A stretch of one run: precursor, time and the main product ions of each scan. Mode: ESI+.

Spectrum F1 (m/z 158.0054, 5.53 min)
+++ (over 30%) at m/z 97.010, 125.005.
++ (5 to 30%) at m/z 78.999, 106.994, 112.114, 148.021.
+ (up to 5%) at m/z 112.077, 120.026, 130.010.

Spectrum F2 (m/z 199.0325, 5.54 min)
+++ (over 30%) at m/z 106.994, 125.005, 158.005, 176.016.
++ (5 to 30%) at m/z 74.098, 78.999, 97.010, 100.078, 128.953, 146.963, 148.021.
+ (up to 5%) at m/z 55.936, 130.010.

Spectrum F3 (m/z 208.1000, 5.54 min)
+++ (over 30%) at m/z 120.083.
++ (5 to 30%) at m/z 84.962, 162.094, 166.089, 184.972.
+ (up to 5%) at m/z 143.999, 149.062, 174.987.

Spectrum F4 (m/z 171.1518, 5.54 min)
+++ (over 30%) at m/z 72.046, 89.073, 97.010, 120.026, 130.010, 148.021, 171.152.
++ (5 to 30%) at m/z 55.056, 78.999, 83.087, 84.046, 89.942, 125.963, 130.968, 148.979.
+ (up to 5%) at m/z 93.072, 107.952, 130.052.

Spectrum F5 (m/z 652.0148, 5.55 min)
+++ (over 30%) at m/z 72.083, 652.014.
++ (5 to 30%) at m/z 58.067, 589.975.
+ (up to 5%) at m/z 358.847.

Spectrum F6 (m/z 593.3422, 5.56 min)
+++ (over 30%) at m/z 343.170, 344.178, 593.341.
++ (5 to 30%) at m/z 164.073, 211.126, 271.148, 285.164.
+ (up to 5%) at m/z 136.078, 180.105, 212.134, 225.142, 270.140, 283.147, 468.257.

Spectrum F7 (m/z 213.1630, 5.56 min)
+++ (over 30%) at m/z 72.083, 86.098, 140.145, 185.168, 213.163.
++ (5 to 30%) at m/z 55.056, 72.046, 84.083, 100.078, 114.093, 168.141.
+ (up to 5%) at m/z 57.072, 153.057.

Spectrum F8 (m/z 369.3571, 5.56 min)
+++ (over 30%) at m/z 369.357.
++ (5 to 30%) at m/z 67.056, 69.072, 81.072, 83.087, 93.072, 95.087, 105.072, 107.087, 109.103, 119.087, 123.119, 133.103, 135.119, 147.119, 149.134, 161.135, 175.151.

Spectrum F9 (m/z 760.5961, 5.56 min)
+++ (over 30%) at m/z 86.098, 184.076, 760.594.
++ (5 to 30%) at m/z 60.082, 120.083, 125.002.
+ (up to 5%) at m/z 70.067, 71.075.

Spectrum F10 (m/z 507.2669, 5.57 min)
+++ (over 30%) at m/z 295.210, 313.221, 471.244, 489.255, 507.267.
++ (5 to 30%) at m/z 105.072, 107.087, 133.103, 135.119, 143.088, 145.103, 147.119, 159.119, 200.074, 277.199, 283.210, 331.231, 459.244.

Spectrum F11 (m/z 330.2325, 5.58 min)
+++ (over 30%) at m/z 109.103, 330.232.
++ (5 to 30%) at m/z 60.082, 67.056, 85.030, 127.114.
+ (up to 5%) at m/z 81.072, 83.087, 141.129, 144.104, 169.125, 271.158.

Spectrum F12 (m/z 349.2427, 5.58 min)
+++ (over 30%) at m/z 301.220, 313.220, 319.231, 331.231.
++ (5 to 30%) at m/z 95.087, 105.072, 107.088, 133.103, 135.119, 145.103, 147.119, 159.119, 175.115, 201.130, 253.198, 283.210, 295.211, 349.242.

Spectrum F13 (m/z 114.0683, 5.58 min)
+++ (over 30%) at m/z 114.068.
++ (5 to 30%) at m/z 68.051, 73.049, 86.073, 91.059.
+ (up to 5%) at m/z 69.072, 70.067, 71.051, 72.046, 72.082, 72.939, 86.062, 86.098, 90.950, 91.003, 96.082, 104.084, 108.960.

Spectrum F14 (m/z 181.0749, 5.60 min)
+++ (over 30%) at m/z 93.072, 124.053, 135.083, 139.078, 153.093, 181.075.
++ (5 to 30%) at m/z 55.020, 67.056, 79.056, 81.072, 83.087, 91.056, 107.088, 109.103, 111.046, 111.082, 117.072, 142.063.

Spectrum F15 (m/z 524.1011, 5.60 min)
+++ (over 30%) at m/z 72.083, 246.929, 524.101.
++ (5 to 30%) at m/z 249.058, 264.082, 462.062.
+ (up to 5%) at m/z 58.067, 92.028, 250.066, 263.074, 390.988, 435.014, 443.296, 444.301, 453.027.

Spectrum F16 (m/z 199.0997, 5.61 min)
+++ (over 30%) at m/z 106.994, 125.005, 135.082, 153.093, 158.005, 176.016, 181.089.
++ (5 to 30%) at m/z 55.936, 74.098, 78.999, 93.072, 97.010, 111.046, 128.953, 139.077, 146.963, 148.021, 199.099.

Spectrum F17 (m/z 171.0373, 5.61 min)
+++ (over 30%) at m/z 72.046, 89.073, 97.010, 120.026, 130.010, 148.021.
++ (5 to 30%) at m/z 55.056, 78.999, 83.087, 148.979, 171.037.
+ (up to 5%) at m/z 89.942, 107.087, 125.963, 130.968.

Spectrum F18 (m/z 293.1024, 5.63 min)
+++ (over 30%) at m/z 132.068, 160.063, 293.102.
++ (5 to 30%) at m/z 74.062, 86.062, 88.041, 102.057, 114.057.
+ (up to 5%) at m/z 56.051, 60.046, 247.096.

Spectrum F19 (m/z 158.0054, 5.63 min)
+++ (over 30%) at m/z 97.010, 125.005.
++ (5 to 30%) at m/z 78.999, 106.994, 112.114, 130.067, 148.021.
+ (up to 5%) at m/z 112.078, 120.026, 130.010.

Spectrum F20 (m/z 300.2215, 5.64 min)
+++ (over 30%) at m/z 85.030, 300.221.
++ (5 to 30%) at m/z 60.082, 69.072, 111.119, 139.114, 241.147.

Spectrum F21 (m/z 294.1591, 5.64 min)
+++ (over 30%) at m/z 69.035, 87.046, 105.057, 173.083, 191.094.
++ (5 to 30%) at m/z 132.068, 133.071, 155.073, 160.063, 161.066, 259.121, 277.132.
+ (up to 5%) at m/z 86.062.

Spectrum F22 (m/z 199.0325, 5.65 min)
+++ (over 30%) at m/z 106.994, 125.005, 158.005, 176.016.
++ (5 to 30%) at m/z 74.098, 78.999, 97.010, 100.078, 128.953, 146.964, 148.021, 153.093, 181.089.
+ (up to 5%) at m/z 55.936, 130.010, 135.083, 158.964.

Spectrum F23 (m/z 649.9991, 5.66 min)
+++ (over 30%) at m/z 72.083, 649.999.
++ (5 to 30%) at m/z 58.067.
+ (up to 5%) at m/z 187.078.

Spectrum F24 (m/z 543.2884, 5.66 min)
+++ (over 30%) at m/z 253.199, 271.209, 331.232, 349.243.
++ (5 to 30%) at m/z 85.030, 105.072, 107.087, 141.020, 161.098, 175.114, 283.210, 289.221, 295.211, 313.220, 489.256, 507.266, 525.276, 543.288.

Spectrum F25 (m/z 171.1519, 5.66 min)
+++ (over 30%) at m/z 72.046, 89.073, 97.010, 120.026, 130.010, 148.021, 171.152.
++ (5 to 30%) at m/z 55.056, 78.999, 83.087, 89.942, 107.952, 125.963, 130.968, 148.979.
+ (up to 5%) at m/z 68.051, 84.046, 130.052.

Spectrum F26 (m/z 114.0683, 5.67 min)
+++ (over 30%) at m/z 114.068.
++ (5 to 30%) at m/z 68.051, 72.939, 73.049, 86.073, 91.059.
+ (up to 5%) at m/z 58.067, 69.072, 70.067, 72.046, 83.087, 86.062, 90.950, 91.003, 96.046, 96.083, 104.084, 108.960.

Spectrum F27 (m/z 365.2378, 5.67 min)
+++ (over 30%) at m/z 329.216, 347.227, 365.238.
++ (5 to 30%) at m/z 93.072, 95.088, 105.072, 107.087, 121.067, 123.082, 143.088, 145.103, 147.119, 149.135, 157.103, 180.105, 269.194, 299.205, 311.206.

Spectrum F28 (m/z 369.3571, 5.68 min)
+++ (over 30%) at m/z 369.357.
++ (5 to 30%) at m/z 55.056, 67.056, 69.072, 71.087, 81.072, 83.087, 93.072, 95.087, 105.072, 107.087, 109.103, 119.087, 121.103, 133.103, 135.119, 147.119, 161.135.

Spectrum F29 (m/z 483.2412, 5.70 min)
+++ (over 30%) at m/z 122.099, 247.184, 483.241.
++ (5 to 30%) at m/z 83.087, 126.093, 164.109, 182.120, 307.206, 465.230.
+ (up to 5%) at m/z 55.056, 289.196, 340.145, 447.220.

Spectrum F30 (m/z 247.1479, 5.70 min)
+++ (over 30%) at m/z 130.067.
++ (5 to 30%) at m/z 72.083, 120.083, 172.078, 174.130, 219.153, 247.148.
+ (up to 5%) at m/z 188.073, 206.014.

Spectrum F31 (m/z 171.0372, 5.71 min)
+++ (over 30%) at m/z 72.046, 89.073, 97.010, 120.026, 130.010, 148.021.
++ (5 to 30%) at m/z 55.056, 69.072, 78.999, 83.087, 130.969, 148.979, 171.037.
+ (up to 5%) at m/z 84.046, 89.942, 107.088, 107.953, 125.963.

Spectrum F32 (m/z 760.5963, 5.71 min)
+++ (over 30%) at m/z 86.098, 184.076, 760.594.
++ (5 to 30%) at m/z 60.082, 125.002.
+ (up to 5%) at m/z 71.075, 98.986.

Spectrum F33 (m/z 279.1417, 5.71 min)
+++ (over 30%) at m/z 149.025, 165.094.
++ (5 to 30%) at m/z 55.056, 57.072, 67.056, 81.072, 85.067, 93.072, 95.087, 109.103, 132.054, 133.104, 135.119, 137.098, 144.068, 261.223.
+ (up to 5%) at m/z 107.087.

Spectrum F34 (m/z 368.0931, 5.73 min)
+++ (over 30%) at m/z 92.051, 368.093.
++ (5 to 30%) at m/z 65.040, 122.062, 140.073, 152.073, 184.045.
+ (up to 5%) at m/z 138.057, 154.034, 170.084, 185.055.

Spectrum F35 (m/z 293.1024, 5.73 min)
+++ (over 30%) at m/z 132.068, 160.063, 293.102.
++ (5 to 30%) at m/z 74.062, 86.062, 88.041, 102.057, 114.057.
+ (up to 5%) at m/z 56.051, 60.046, 60.082.

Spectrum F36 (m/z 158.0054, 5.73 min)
+++ (over 30%) at m/z 97.009, 125.005.
++ (5 to 30%) at m/z 78.999, 106.994, 112.114, 148.021.
+ (up to 5%) at m/z 112.078, 120.025, 130.010.

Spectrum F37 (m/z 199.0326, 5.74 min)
+++ (over 30%) at m/z 106.994, 125.005, 158.005, 176.016.
++ (5 to 30%) at m/z 74.098, 78.999, 97.010, 100.078, 128.953, 146.964, 148.021.
+ (up to 5%) at m/z 55.936, 130.010, 158.963.

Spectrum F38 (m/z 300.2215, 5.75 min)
+++ (over 30%) at m/z 85.030, 99.046, 300.221.
++ (5 to 30%) at m/z 60.082, 241.147, 277.000.
+ (up to 5%) at m/z 69.072, 71.051, 139.114, 185.042, 215.052.

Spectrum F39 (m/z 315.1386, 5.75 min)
+++ (over 30%) at m/z 227.121, 255.116, 269.132, 287.143, 297.127, 315.138.
++ (5 to 30%) at m/z 182.099, 199.126, 210.094, 212.098, 213.105, 224.110, 240.093, 241.137, 252.105, 253.137, 270.117, 272.120.

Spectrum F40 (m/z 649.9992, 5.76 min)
+++ (over 30%) at m/z 72.083, 649.998.
++ (5 to 30%) at m/z 58.067, 235.079, 263.074, 372.827, 587.961.
+ (up to 5%) at m/z 171.046, 207.084, 217.925, 374.957, 389.980, 516.886.

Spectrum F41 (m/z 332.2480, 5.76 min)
+++ (over 30%) at m/z 85.030, 332.248.
++ (5 to 30%) at m/z 60.082, 69.072.
+ (up to 5%) at m/z 103.041, 144.104, 145.052.

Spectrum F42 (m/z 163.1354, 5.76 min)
+++ (over 30%) at m/z 55.056, 57.072, 89.062, 116.968, 135.046, 139.984.
++ (5 to 30%) at m/z 53.040, 73.067, 79.056, 80.947, 83.087, 100.026, 101.098, 107.072, 107.088, 117.072, 133.031, 135.082.

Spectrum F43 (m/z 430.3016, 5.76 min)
+++ (over 30%) at m/z 412.290, 430.301.
++ (5 to 30%) at m/z 76.041, 81.072, 93.072, 105.072, 107.087, 109.103, 119.088, 133.103, 145.103, 147.119, 157.103, 158.083, 159.119, 199.151, 213.167, 337.258.

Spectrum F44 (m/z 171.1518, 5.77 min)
+++ (over 30%) at m/z 72.046, 89.073, 97.009, 120.026, 130.010, 148.021, 148.979, 171.152.
++ (5 to 30%) at m/z 55.056, 78.999, 83.087, 89.942, 107.952, 125.963, 130.968.
+ (up to 5%) at m/z 84.046, 102.015, 130.052.

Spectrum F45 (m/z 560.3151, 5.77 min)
+++ (over 30%) at m/z 295.210, 301.220, 313.220, 331.231, 349.242, 560.314.
++ (5 to 30%) at m/z 85.030, 107.087, 141.020, 143.088, 145.103, 159.119, 253.199, 283.209, 367.254, 489.253, 507.265, 525.278.

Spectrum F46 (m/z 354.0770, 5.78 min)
+++ (over 30%) at m/z 126.057, 354.077.
++ (5 to 30%) at m/z 110.062, 138.057, 156.068, 170.029, 185.055.
+ (up to 5%) at m/z 53.040, 80.051, 108.046, 121.054, 306.072, 321.097.

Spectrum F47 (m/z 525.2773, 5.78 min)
+++ (over 30%) at m/z 283.209, 295.209, 301.221, 313.221, 319.230, 331.231, 349.242, 507.265, 525.277.
++ (5 to 30%) at m/z 81.072, 105.072, 135.119, 145.104, 157.104, 159.119, 175.114, 253.199, 285.224.

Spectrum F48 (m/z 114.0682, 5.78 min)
+++ (over 30%) at m/z 114.068.
++ (5 to 30%) at m/z 68.051, 73.049, 86.073, 91.059.
+ (up to 5%) at m/z 69.071, 70.067, 72.046, 72.082, 72.939, 83.087, 86.062, 86.098, 90.950, 91.003, 96.046, 100.008, 104.084.

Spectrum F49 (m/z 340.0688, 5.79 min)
+++ (over 30%) at m/z 261.082, 294.062, 340.069.
++ (5 to 30%) at m/z 209.063.
+ (up to 5%) at m/z 86.008.

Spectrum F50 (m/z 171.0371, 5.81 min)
+++ (over 30%) at m/z 72.046, 89.073, 97.009, 120.026, 130.010, 148.021.
++ (5 to 30%) at m/z 55.056, 78.999, 83.087, 130.968, 148.979, 171.037.
+ (up to 5%) at m/z 60.988, 84.046, 107.952, 125.963, 130.052.

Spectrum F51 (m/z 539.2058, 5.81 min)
+++ (over 30%) at m/z 539.205.
++ (5 to 30%) at m/z 213.105, 224.110, 227.121, 239.054, 264.272, 283.124, 299.144.
+ (up to 5%) at m/z 82.067, 183.063, 211.059, 225.105, 239.121, 267.117, 461.172, 462.157, 485.174, 520.516.

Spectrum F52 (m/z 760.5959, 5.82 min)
+++ (over 30%) at m/z 86.098, 184.076, 760.594.
++ (5 to 30%) at m/z 60.082, 125.002.
+ (up to 5%) at m/z 71.075.

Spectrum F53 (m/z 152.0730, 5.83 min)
+++ (over 30%) at m/z 110.062, 152.073.
++ (5 to 30%) at m/z 88.006, 97.011.
+ (up to 5%) at m/z 111.022, 111.046.

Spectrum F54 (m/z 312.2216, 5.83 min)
+++ (over 30%) at m/z 85.030, 312.221.
++ (5 to 30%) at m/z 60.082, 67.056, 109.103.
+ (up to 5%) at m/z 133.103.

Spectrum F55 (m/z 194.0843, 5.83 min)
+++ (over 30%) at m/z 94.067, 130.067, 148.078, 176.073.
++ (5 to 30%) at m/z 101.025, 106.067, 135.046.
+ (up to 5%) at m/z 55.019, 58.067.

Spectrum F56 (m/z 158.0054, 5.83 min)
+++ (over 30%) at m/z 97.010, 125.005.
++ (5 to 30%) at m/z 78.999, 106.994, 112.114, 148.021.
+ (up to 5%) at m/z 112.078, 120.026, 130.010.

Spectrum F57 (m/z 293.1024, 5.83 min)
+++ (over 30%) at m/z 132.068, 160.063, 293.102.
++ (5 to 30%) at m/z 56.051, 74.062, 86.062, 88.041, 102.057, 114.057.
+ (up to 5%) at m/z 60.046, 168.104, 247.096.

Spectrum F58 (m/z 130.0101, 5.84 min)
+++ (over 30%) at m/z 84.046, 84.083, 97.010, 120.026.
++ (5 to 30%) at m/z 78.999.
+ (up to 5%) at m/z 60.988, 112.077.

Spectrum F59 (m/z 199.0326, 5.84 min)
+++ (over 30%) at m/z 106.994, 125.005, 158.005, 176.016.
++ (5 to 30%) at m/z 74.098, 78.999, 97.010, 100.078, 128.953, 146.964, 148.021.
+ (up to 5%) at m/z 55.936, 130.010.

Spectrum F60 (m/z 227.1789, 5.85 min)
+++ (over 30%) at m/z 86.098, 227.179.
++ (5 to 30%) at m/z 69.072, 114.093, 154.161, 167.073, 181.954, 182.157, 199.183.
+ (up to 5%) at m/z 55.936, 72.046, 100.114, 163.943, 186.959, 204.066.

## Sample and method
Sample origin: Homo sapiens
Study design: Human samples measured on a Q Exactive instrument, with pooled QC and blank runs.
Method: Q Exactive
Project: data grenoble-08-06-2020-blabla
Accession: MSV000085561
